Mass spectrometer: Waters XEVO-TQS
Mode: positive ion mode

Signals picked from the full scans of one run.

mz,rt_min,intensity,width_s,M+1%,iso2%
59.137,3.48,3.8e7,14,-,-
59.009,3.48,3.6e7,16,-,-
180.941,3.48,3.6e7,220,-,-
58.881,3.48,3.5e7,14,-,-
59.329,3.48,3.5e7,14,-,-
58.945,3.48,3.4e7,14,-,-
59.265,3.48,3.0e7,14,-,-
145.400,3.48,2.6e7,14,-,-
60.162,3.48,2.5e7,14,-,-
59.842,3.48,2.3e7,16,-,-
60.226,3.48,2.3e7,16,-,-
59.393,3.48,2.1e7,14,-,-
60.290,3.48,2.0e7,14,-,-
60.354,3.48,1.6e7,14,-,-
145.465,3.48,1.6e7,14,-,-
59.457,3.48,1.2e7,14,-,-
145.529,3.48,8.3e6,14,-,-
56.063,3.48,7.9e6,14,-,-
147.450,3.48,7.5e6,14,-,-
55.871,3.48,7.4e6,14,-,-
222.180,3.48,6.9e6,10,-,-
55.807,3.48,6.8e6,16,-,-
221.796,3.48,5.2e6,10,-,-
147.514,3.48,4.7e6,10,-,-
222.244,3.48,4.4e6,12,-,-
111.396,3.48,3.6e6,77,-,-
183.759,3.48,3.4e6,120,-,-
60.674,3.48,3.1e6,12,-,-
61.251,3.48,2.7e6,12,-,-
188.882,3.48,2.5e6,22,-,-
221.604,3.48,2.5e6,8,-,-
158.208,3.48,2.3e6,37,-,-
58.817,3.52,3.6e7,14,-,-
58.753,3.52,3.2e7,14,-,-
59.521,3.52,1.4e7,14,-,-
55.935,3.52,8.1e6,18,-,-
56.127,3.52,7.8e6,12,-,-
55.679,3.52,6.8e6,16,-,-
55.615,3.52,6.5e6,12,-,-
221.924,3.52,4.2e6,10,-,-
